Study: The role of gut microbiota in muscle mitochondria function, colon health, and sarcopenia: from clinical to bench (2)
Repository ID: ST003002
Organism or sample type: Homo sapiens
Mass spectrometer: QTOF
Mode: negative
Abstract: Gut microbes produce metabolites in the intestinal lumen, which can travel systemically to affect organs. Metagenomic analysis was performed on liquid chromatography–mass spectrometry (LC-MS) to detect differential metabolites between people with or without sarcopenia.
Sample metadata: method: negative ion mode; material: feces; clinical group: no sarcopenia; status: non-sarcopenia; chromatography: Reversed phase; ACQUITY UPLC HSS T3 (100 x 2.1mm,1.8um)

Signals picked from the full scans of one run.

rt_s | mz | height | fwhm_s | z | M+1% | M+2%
762 | 179.882 | 1.1e3 | 14 | - | - | -
762 | 196.885 | 6.4e2 | 12 | - | - | -
762 | 250.846 | 4.6e2 | 14 | - | - | -
762 | 212.901 | 3.9e2 | 13 | - | - | -
763 | 115.921 | 6.0e2 | 7 | - | - | -
763 | 218.904 | 4.7e2 | 17 | - | - | -
763 | 488.738 | 4.2e2 | 10 | - | - | -
763 | 196.924 | 3.8e2 | 18 | - | - | -
764 | 352.823 | 1.1e3 | 20 | - | - | -
764 | 238.888 | 8.0e2 | 22 | - | - | -
764 | 80.965 | 4.6e2 | 12 | - | - | -
764 | 384.760 | 4.5e2 | 20 | - | - | -
764 | 150.938 | 9.6e2 | 22 | - | - | -
764 | 314.874 | 6.7e2 | 20 | - | - | -
764 | 450.789 | 4.9e2 | 9 | - | - | -
764 | 183.877 | 4.9e2 | 60 | - | - | -
764 | 271.837 | 4.0e2 | 7 | - | - | -
764 | 259.838 | 3.8e2 | 7 | - | - | -
764 | 332.838 | 3.3e2 | 4 | - | - | -
764 | 276.918 | 2.9e2 | 3 | - | - | -
765 | 336.857 | 5.6e2 | 18 | - | - | -
765 | 80.957 | 3.9e2 | 9 | - | - | -
765 | 271.065 | 3.3e2 | 10 | - | - | -
765 | 178.951 | 1.2e3 | 23 | - | - | -
765 | 95.952 | 4.1e2 | 23 | - | - | -
765 | 218.887 | 3.9e2 | 9 | - | - | -
766 | 152.917 | 5.8e2 | 20 | - | - | -
766 | 245.843 | 4.7e2 | 21 | - | - | -
766 | 294.891 | 2.8e2 | 5 | - | - | -
768 | 243.845 | 7.6e2 | 15 | - | - | -
768 | 346.814 | 4.7e2 | 20 | - | - | -
768 | 162.893 | 3.1e2 | 12 | - | - | -
768 | 256.852 | 3.0e2 | 9 | - | - | -
768 | 249.839 | 4.8e2 | 10 | - | - | -
769 | 389.769 | 6.9e2 | 28 | - | - | -
769 | 374.805 | 6.4e2 | 24 | - | - | -
769 | 368.790 | 6.0e2 | 19 | - | - | -
769 | 287.831 | 4.8e2 | 28 | - | - | -
769 | 270.828 | 1.1e3 | 23 | 1 | 27 | -
769 | 251.846 | 3.0e2 | 9 | - | - | -
